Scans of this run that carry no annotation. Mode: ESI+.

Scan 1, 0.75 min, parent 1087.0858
m/e	166.087	168.101	188.065	284.094	316.133	760.932	922.009	923.012
I	14	6	4	5	5	6	100	35

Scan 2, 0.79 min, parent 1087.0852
m/e	120.086	166.085	188.069	210.053	253.105	291.073	306.074	307.041	652.120	803.331	922.013	923.014	924.012	925.022
I	7	20	9	6	6	5	12	6	6	6	100	31	11	6

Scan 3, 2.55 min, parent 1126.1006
m/e	98.890	122.895	188.071	189.072	198.933	203.051	205.096	205.132	206.061	206.099	210.127	227.082	279.133	301.130	349.148	380.174	410.187	568.140	643.116	714.732	796.792	922.012
I	11	10	64	30	10	19	100	11	10	51	11	24	13	10	13	10	10	10	11	11	14	33

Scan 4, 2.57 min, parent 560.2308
m/e	116.073	121.890	147.083	159.096	187.982	188.070	189.070	195.088	197.130	205.097	212.117	241.082	247.088	276.206	303.079	312.962	341.095	376.073	381.090	389.985	506.219	524.291
I	19	12	11	12	11	100	17	11	10	23	11	11	10	11	11	12	11	12	10	10	10	10

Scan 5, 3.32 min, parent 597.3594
m/e	102.052	116.071	140.103	183.148	184.167	199.110	211.144	212.147	214.128	215.137	217.118	222.129	268.158	269.168	287.156	312.191	313.193	383.226	409.244	427.256	428.254	510.270
I	17	25	17	97	19	22	92	15	15	25	56	17	25	18	17	100	23	16	30	62	21	16

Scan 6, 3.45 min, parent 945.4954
m/e	270.139	308.195	362.198	409.237	535.330	555.313	556.316	557.321	577.335	643.363	661.350	668.395	762.410	782.447	783.446	824.453	826.458	890.449	908.467	926.478	927.477	945.485
I	3	12	4	8	4	100	31	6	4	4	4	4	5	8	4	5	3	4	8	3	3	4

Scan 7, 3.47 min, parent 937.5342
m/e	74.879	129.116	177.049	205.166	253.073	269.123	304.166	305.152	314.177	428.204	479.312	491.685	534.306	600.184	624.391	626.348	627.352	707.413	708.397	725.413	726.410	937.535
I	15	14	14	14	16	14	14	15	17	19	14	17	15	14	19	26	17	22	29	100	48	30

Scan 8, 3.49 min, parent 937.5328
m/e	200.151	213.122	233.026	296.203	339.165	382.180	395.188	409.168	456.247	496.276	599.424	610.715	626.348	627.355	657.232	708.402	723.409	725.414	726.422	784.588	802.327	937.534
I	16	27	16	20	16	18	16	17	16	16	20	17	20	28	17	19	18	100	33	16	18	22

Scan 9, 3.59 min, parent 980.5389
m/e	212.152	228.139	303.165	325.177	326.228	426.264	429.212	440.150	491.260	497.276	534.225	540.248	643.317	656.370	753.411	754.417	755.092	865.471	963.508	977.530	978.537	980.538
I	12	12	14	12	14	12	13	13	18	12	13	16	12	26	100	35	13	23	18	30	41	36

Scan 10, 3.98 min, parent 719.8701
m/e	116.073	166.086	215.151	323.171	328.145	337.227	338.737	360.186	365.218	428.213	429.219	433.751	480.280	524.032	554.815	575.293	581.327	609.343	609.464	619.734	633.664	698.399
I	22	12	14	19	17	18	12	13	42	81	43	11	100	12	11	16	11	20	11	12	12	12

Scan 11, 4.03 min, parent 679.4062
m/e	116.075	120.066	128.079	210.243	213.124	214.123	223.137	242.148	245.129	246.061	296.198	312.185	324.153	341.183	364.225	373.137	424.731	434.186	454.194	539.724	549.080	624.340
I	16	13	13	14	100	19	14	14	24	15	15	13	14	24	14	16	15	13	13	14	15	16

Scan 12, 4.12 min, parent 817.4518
m/e	151.039	213.124	214.127	229.159	251.082	252.138	294.172	296.204	308.212	366.037	422.743	568.339	569.596	645.018	654.626	682.151	707.031	718.383	725.460	784.350	814.509	815.443
I	11	100	16	12	12	15	14	13	10	15	14	10	12	11	10	11	10	10	13	11	10	11

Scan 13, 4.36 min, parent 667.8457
m/e	199.138	233.209	244.128	245.132	293.126	296.200	301.144	341.185	360.190	376.227	386.218	393.241	398.916	413.268	414.272	472.798	473.276	474.277	474.741	505.965	561.729	656.775
I	3	3	2	4	3	4	3	7	4	6	2	3	3	4	3	3	100	11	2	2	3	2

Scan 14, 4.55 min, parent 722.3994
m/e	209.092	213.100	227.100	251.845	298.175	298.213	299.173	326.170	344.182	345.181	356.114	380.291	397.246	398.244	419.748	478.298	496.313	497.308	518.289	583.318	664.854	722.393
I	11	12	19	12	21	15	11	11	100	26	12	11	46	13	11	11	52	16	16	13	12	17

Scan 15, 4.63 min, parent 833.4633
m/e	241.181	298.174	307.156	315.199	325.167	343.182	361.199	376.227	446.928	467.234	472.253	473.277	474.278	475.284	476.939	486.880	581.313	653.376	672.415	691.989	706.804	732.088
I	7	9	9	13	9	8	18	14	8	10	8	100	16	14	8	8	7	8	7	8	7	7

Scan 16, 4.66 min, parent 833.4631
m/e	115.034	129.100	171.159	177.053	187.111	188.145	241.148	245.116	297.176	422.236	441.206	473.276	473.331	474.276	475.278	553.131	569.715	570.992	611.031	651.061	671.405	707.354
I	7	7	7	7	7	8	8	9	7	9	10	100	9	15	13	7	8	9	7	7	7	7

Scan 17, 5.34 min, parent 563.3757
m/e	84.090	131.011	151.007	169.014	196.972	199.070	210.938	227.110	228.980	245.939	311.098	319.058	327.922	342.221	352.984	390.012	396.042	416.232	422.906	448.181	498.302	563.375
I	16	16	14	14	15	14	12	12	12	14	15	15	16	19	14	13	15	15	14	12	12	100

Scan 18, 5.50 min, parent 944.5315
m/e	115.047	119.079	129.057	133.104	141.018	145.057	147.063	159.030	175.142	193.155	233.189	255.086	255.206	273.142	274.093	423.359	424.370	441.373	442.381	443.386	533.292	689.282
I	14	14	30	15	17	15	15	14	14	16	20	16	15	15	15	55	22	100	27	17	15	15

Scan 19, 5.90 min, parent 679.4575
m/e	151.009	175.033	215.104	265.123	287.116	291.155	310.022	325.195	331.966	336.006	349.077	370.033	413.495	426.967	482.986	525.880	534.881	551.005	570.564	579.110	600.482	679.462
I	11	13	11	13	14	10	12	9	9	9	13	16	13	10	12	9	11	11	12	11	11	100

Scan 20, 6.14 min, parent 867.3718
m/e	191.080	224.169	326.696	341.068	361.166	437.199	453.168	453.483	454.171	454.255	455.166	456.167	460.162	614.106	614.988	691.989
I	2	2	3	2	2	3	100	2	32	2	11	3	2	2	2	2

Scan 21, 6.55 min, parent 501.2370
m/e	52.906	92.895	120.055	162.134	223.934	224.139	317.143	318.139	321.164	330.147	335.150	336.157	348.866	351.675	353.163	354.178	355.173	362.145	363.145	379.144	409.189	410.190
I	8	8	8	9	9	9	39	16	10	11	94	23	9	8	100	28	9	10	8	10	56	28

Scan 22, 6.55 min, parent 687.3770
m/e	46.916	154.098	286.944	301.003	318.012	335.150	336.154	344.148	353.159	357.075	359.132	379.009	409.187	410.102	410.192	445.148	480.880	495.993	581.106	593.023	595.318	685.430
I	8	9	8	6	6	32	11	8	30	9	7	8	100	7	36	7	6	6	7	10	12	12

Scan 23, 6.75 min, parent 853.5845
m/e	102.040	158.908	177.116	233.186	247.110	296.905	350.003	412.861	490.167	500.978	511.214	551.500	616.852	649.094	653.980	675.955	685.051	700.912	722.042	732.927	851.589	853.589
I	13	9	14	11	12	12	9	15	10	9	10	12	11	10	14	12	11	11	9	9	10	100

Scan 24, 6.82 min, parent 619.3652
m/e	105.066	147.080	158.965	235.073	280.039	281.952	286.937	311.252	313.170	315.122	328.884	345.037	411.001	418.129	451.124	456.086	499.071	515.315	570.845	573.369	617.504	619.364
I	10	10	15	15	14	10	10	14	10	10	10	10	14	12	10	13	10	10	10	13	10	100

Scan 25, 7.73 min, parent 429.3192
m/e	48.998	118.067	119.890	146.888	161.035	197.232	204.063	204.919	216.896	263.976	273.771	278.850	298.817	309.267	325.339	339.217	355.190	371.194	377.223	387.176	396.193	429.318
I	7	9	9	12	12	9	10	11	6	6	8	8	9	8	7	9	14	10	12	7	10	100

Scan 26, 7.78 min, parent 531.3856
m/e	135.000	173.877	175.029	176.067	214.938	216.144	217.112	253.131	270.995	280.162	282.874	327.947	342.987	345.174	370.221	380.051	419.960	437.211	463.242	472.297	520.674	531.389
I	8	9	9	12	8	17	12	7	12	10	10	12	14	10	13	10	7	8	11	12	10	100

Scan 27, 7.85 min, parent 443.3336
m/e	107.085	109.067	129.116	178.094	188.964	194.115	203.178	231.990	232.975	283.263	284.257	293.276	315.091	315.242	340.320	341.314	341.344	353.979	366.440	383.216	416.163	443.333
I	11	8	9	11	11	7	8	7	9	7	6	7	6	8	13	8	7	7	7	7	11	100

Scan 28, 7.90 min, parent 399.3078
m/e	155.122	176.136	177.969	202.111	221.144	231.076	246.923	271.155	274.883	285.931	313.170	317.194	324.060	354.282	380.330	380.465	383.356	395.402	399.310
I	11	15	10	12	12	9	13	10	9	7	11	8	8	7	7	5	7	6	100

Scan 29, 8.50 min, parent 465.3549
m/e	84.086	95.088	102.091	131.091	146.115	149.810	190.111	206.949	220.012	263.127	296.327	305.829	311.293	328.317	353.229	354.241	363.936	368.357	369.380	421.166	435.728	465.356
I	3	3	9	3	3	3	3	3	3	3	3	3	14	4	5	5	3	11	3	3	3	100

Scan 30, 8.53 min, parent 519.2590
m/e	60.087	130.087	155.069	177.092	231.124	238.051	253.143	259.166	271.322	281.168	319.186	321.206	375.811	402.381	406.006	459.271	464.522	472.296	516.362	517.277	517.352	519.257
I	6	9	7	6	7	6	7	9	8	6	6	8	9	7	7	9	6	6	9	6	9	100

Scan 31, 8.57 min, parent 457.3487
m/e	118.841	140.954	149.129	176.070	187.007	219.173	243.225	243.260	269.864	277.232	279.082	284.293	295.233	298.985	335.904	372.236	375.819	382.889	400.271	425.158	442.326	457.348
I	8	7	7	6	7	7	10	7	6	8	11	9	10	8	10	7	9	7	7	6	6	100

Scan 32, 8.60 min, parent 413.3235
m/e	120.086	137.059	153.051	154.125	166.089	184.890	185.886	199.132	216.029	228.094	234.032	298.157	306.240	313.212	327.077	369.128	369.219	371.174	387.422	411.279	411.339	413.319
I	8	9	12	8	11	6	8	8	11	5	7	8	5	7	8	8	7	7	14	5	6	100

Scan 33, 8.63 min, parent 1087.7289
m/e	171.145	194.023	311.017	401.078	404.325	410.875	421.244	421.341	422.270	423.224	424.227	425.286	425.351	426.291	427.304	428.833	429.340	430.952	645.209	840.826	1032.730	1045.212
I	9	8	8	8	9	8	20	7	12	8	9	100	13	55	8	8	8	8	8	7	8	12

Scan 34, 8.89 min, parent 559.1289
m/e	166.094	184.896	226.948	227.041	235.018	257.096	280.901	301.064	335.234	340.250	357.063	373.097	374.910	383.768	384.887	393.278	414.283	415.304	420.289	447.723	481.277	559.130
I	12	8	10	8	8	7	7	7	8	7	7	8	9	7	6	7	7	7	7	7	8	100

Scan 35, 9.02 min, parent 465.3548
m/e	123.113	129.071	146.103	157.084	158.112	173.133	178.117	191.099	207.058	210.130	251.155	276.831	283.258	299.047	319.130	336.327	342.218	353.235	368.345	408.217	451.107	465.354
I	13	13	8	10	11	9	14	9	7	11	13	7	11	10	7	12	9	8	9	8	9	100

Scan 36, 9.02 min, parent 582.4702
m/e	102.089	106.065	115.043	123.113	140.063	227.104	274.146	284.816	289.191	311.298	311.331	328.325	335.190	355.075	363.258	366.189	368.349	369.356	422.256	446.283	497.384	580.168
I	23	15	12	28	14	14	14	14	14	15	15	13	13	14	12	12	100	37	13	13	13	15

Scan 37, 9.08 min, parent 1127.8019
m/e	346.430	443.777	451.276	459.122	460.341	461.322	461.361	463.300	465.354	466.276	466.357	466.920	467.373	531.915	583.524	587.565	605.915	643.428	656.417	692.119	779.807	1082.252
I	6	7	6	5	5	6	5	6	100	7	24	7	13	6	8	8	6	6	5	5	6	6

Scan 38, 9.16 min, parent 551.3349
m/e	148.080	154.056	175.111	184.888	195.124	203.067	232.175	259.147	263.889	265.195	277.219	312.945	315.158	322.163	339.049	341.197	358.226	360.215	361.238	491.352	494.271	551.338
I	11	10	11	22	9	10	10	11	11	9	13	9	10	9	9	9	11	9	9	10	9	100

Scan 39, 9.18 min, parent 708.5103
m/e	80.946	99.082	125.091	161.017	164.008	294.271	314.153	412.356	439.204	495.267	496.277	496.445	547.469	551.328	552.336	553.280	607.392	608.400	663.448	664.446	670.169	705.519
I	16	15	12	15	18	13	12	12	12	36	25	15	13	68	47	13	100	32	81	64	12	17

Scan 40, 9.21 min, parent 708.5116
m/e	83.083	206.890	259.164	304.822	313.688	350.226	439.204	440.206	495.265	526.948	549.499	551.333	552.336	553.347	607.391	607.485	608.391	609.406	663.452	664.453	665.459	708.520
I	9	9	9	9	9	10	16	13	47	9	12	45	18	9	100	9	19	11	66	27	20	9

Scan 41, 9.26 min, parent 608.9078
m/e	85.101	87.046	133.094	145.085	226.945	233.165	261.169	283.291	306.163	308.833	313.264	315.217	341.183	381.293	382.311	399.227	407.028	424.730	487.318	589.401	606.384	607.324
I	47	100	45	42	41	37	38	44	39	37	44	37	39	38	45	41	38	39	39	45	38	39

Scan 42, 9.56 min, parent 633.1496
m/e	74.069	87.039	101.064	161.022	179.803	200.948	213.100	223.065	225.063	227.036	282.045	284.814	313.198	345.170	358.071	360.033	375.110	523.376	575.337	630.412	631.401	633.150
I	14	13	15	14	17	14	16	20	15	23	15	16	17	15	14	15	17	14	15	17	21	100

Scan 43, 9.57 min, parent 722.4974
m/e	118.051	292.173	413.790	447.819	495.271	496.266	507.674	551.323	552.328	605.441	606.199	607.393	608.393	609.412	663.452	663.507	664.454	685.436	685.516	686.439	689.799	720.440
I	5	6	6	7	13	13	6	8	6	8	6	18	11	9	39	10	6	100	6	20	6	7

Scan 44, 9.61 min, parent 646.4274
m/e	132.101	174.972	234.147	241.076	241.111	266.109	266.177	280.157	280.852	284.823	404.197	459.276	474.278	506.766	529.722	534.304	586.413	586.466	588.419	643.919	644.413	646.429
I	11	14	11	11	29	11	13	11	11	11	16	16	18	11	11	14	25	11	19	11	16	100

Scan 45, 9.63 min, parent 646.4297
m/e	153.069	161.083	216.148	225.113	233.175	234.149	268.146	280.150	295.107	391.220	474.281	533.068	534.310	537.271	546.656	585.402	586.401	586.516	587.407	590.413	644.408	646.433
I	10	9	9	9	9	21	10	17	10	9	21	10	12	11	12	11	44	9	12	9	17	100

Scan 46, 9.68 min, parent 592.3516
m/e	84.080	166.117	190.215	230.158	295.195	309.319	310.312	327.334	368.349	375.992	386.186	397.270	455.360	478.276	509.267	536.178	546.548	552.443	566.393	589.420	589.554	592.351
I	9	10	12	9	10	16	16	10	11	10	10	10	10	10	9	10	10	9	9	11	9	100

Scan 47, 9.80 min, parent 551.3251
m/e	77.038	114.057	123.060	157.082	164.104	184.885	231.106	236.129	246.070	254.136	301.132	304.152	311.252	388.259	391.280	413.268	414.260	415.278	431.274	507.297	548.846	551.323
I	12	13	12	9	10	13	12	10	14	22	10	11	12	13	46	26	12	10	10	10	10	100

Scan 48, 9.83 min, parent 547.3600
m/e	73.035	111.086	149.020	157.083	158.800	217.188	263.175	264.150	301.141	302.152	362.157	392.278	413.266	413.318	413.435	414.276	414.984	415.268	476.241	477.304	484.497	545.336
I	9	10	7	100	7	9	8	8	33	8	9	7	67	17	11	7	8	8	7	11	8	7

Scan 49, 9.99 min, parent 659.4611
m/e	80.950	161.080	172.984	195.102	223.182	230.074	262.132	268.827	269.145	292.151	293.154	311.151	323.949	335.227	439.202	495.265	547.327	551.328	599.441	607.392	657.356	659.460
I	14	10	14	12	11	10	11	11	11	13	14	11	11	12	34	100	14	33	11	26	13	40

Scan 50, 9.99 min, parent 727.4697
m/e	685.437	686.439	687.442	703.444
I	100	46	14	2

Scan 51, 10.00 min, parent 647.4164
m/e	99.080	130.048	134.016	145.065	157.119	161.017	161.098	175.119	222.117	235.131	263.127	280.152	281.134	371.239	372.163	395.837	404.766	481.256	536.290	645.420	645.495	647.415
I	12	11	12	11	15	11	11	11	11	15	28	14	20	11	13	13	12	10	11	14	12	100

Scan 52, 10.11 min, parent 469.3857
m/e	135.000	162.900	165.107	198.958	226.886	243.136	247.167	304.968	315.274	340.349	404.802	415.240	429.320	436.933	440.493	451.268	453.462	457.429	466.371	467.209	467.343	469.386
I	6	6	5	6	5	4	4	5	4	8	5	6	5	6	5	4	5	5	6	6	5	100

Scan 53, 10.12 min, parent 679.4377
m/e	81.071	107.971	193.084	211.091	237.086	239.092	279.079	291.233	371.240	374.287	400.319	475.285	495.278	551.331	567.323	607.390	608.398	617.411	663.460	663.522	677.416	679.432
I	16	20	27	15	23	40	17	16	15	19	17	15	18	32	19	25	19	23	21	18	41	100

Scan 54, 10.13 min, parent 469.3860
m/e	116.051	133.894	140.078	157.101	189.164	208.873	214.178	230.243	261.090	349.286	368.352	393.117	403.983	417.434	424.122	437.531	463.893	466.345	467.307	467.364	467.812	469.387
I	2	2	2	2	2	2	2	2	2	2	2	3	2	2	3	2	2	2	3	6	2	100

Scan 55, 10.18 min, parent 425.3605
m/e	54.075	58.032	81.068	89.057	107.081	108.087	109.098	123.118	133.099	147.117	162.182	173.125	184.885	219.223	255.207	259.326	289.151	327.390	339.253	392.392	403.088	425.360
I	2	2	3	3	3	2	3	3	2	3	3	3	2	2	2	3	2	2	3	3	2	100

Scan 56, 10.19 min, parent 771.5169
m/e	87.044	117.093	131.034	151.117	175.135	186.124	200.121	214.146	233.176	237.132	334.165	349.256	498.840	506.761	515.340	520.366	601.462	612.860	690.981	769.032	769.473	771.514
I	39	50	26	25	50	44	27	31	28	26	27	25	29	26	30	52	29	29	26	41	31	100

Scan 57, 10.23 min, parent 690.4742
m/e	101.096	157.120	216.919	228.118	239.239	284.815	303.186	352.171	353.276	468.304	513.752	515.886	522.703	549.481	549.559	550.496	687.454	687.775	688.473	688.570	688.949	690.478
I	9	14	8	9	9	10	9	9	8	9	8	9	10	34	9	9	32	11	100	8	8	36

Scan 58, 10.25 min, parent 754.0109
m/e	87.042	87.058	145.085	177.116	200.122	201.123	203.127	222.885	229.137	250.880	258.161	261.177	285.813	287.185	322.219	334.164	359.283	435.309	477.295	536.933	689.477	754.014
I	100	21	27	21	22	23	40	21	45	23	42	25	21	22	21	24	24	20	21	21	20	41

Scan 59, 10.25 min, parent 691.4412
m/e	166.089	190.906	237.220	249.114	251.093	256.163	269.103	274.135	290.131	346.208	445.261	516.338	549.487	550.495	551.489	564.767	610.469	629.449	632.445	688.476	689.473	691.442
I	8	10	8	8	24	9	10	9	12	9	8	13	15	11	9	8	13	11	9	100	87	64

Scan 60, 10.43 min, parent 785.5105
m/e	87.045	101.097	145.086	175.077	195.006	200.127	229.140	233.175	258.157	261.172	273.192	287.191	316.207	322.745	362.194	374.745	383.033	421.241	631.400	783.031	783.546	785.511
I	30	29	41	29	31	53	28	29	45	26	26	30	26	29	24	39	29	36	28	28	41	100

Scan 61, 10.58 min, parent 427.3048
m/e	59.963	81.071	90.976	137.066	162.999	167.110	175.032	176.067	181.085	184.889	190.221	190.904	215.046	242.846	256.985	257.990	357.158	409.391	425.220	425.288	425.360	427.302
I	13	8	9	9	10	9	9	17	13	18	9	10	11	8	9	10	10	8	10	14	14	100

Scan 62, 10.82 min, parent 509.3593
m/e	80.948	118.090	135.003	162.996	172.979	238.991	254.249	275.883	282.282	303.152	324.200	332.057	335.991	340.107	364.153	385.178	397.228	398.238	469.338	470.342	471.358	509.358
I	12	12	13	13	13	14	12	16	12	12	14	11	15	12	12	12	21	22	20	15	13	100

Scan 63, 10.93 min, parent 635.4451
m/e	134.014	134.997	138.950	158.963	176.068	191.008	226.952	248.126	248.740	361.176	422.847	452.973	521.306	523.320	524.326	525.324	574.472	617.902	631.655	632.475	633.427	635.449
I	8	9	9	11	14	9	23	9	8	8	10	9	10	19	12	9	9	9	8	13	79	100

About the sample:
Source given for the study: Homo sapiens
Acquired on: maXis
Preparation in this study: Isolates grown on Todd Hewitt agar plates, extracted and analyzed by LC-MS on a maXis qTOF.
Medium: Todd Hewitt agar
Material: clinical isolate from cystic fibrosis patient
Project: CF Strains Todd Hewitt Agar
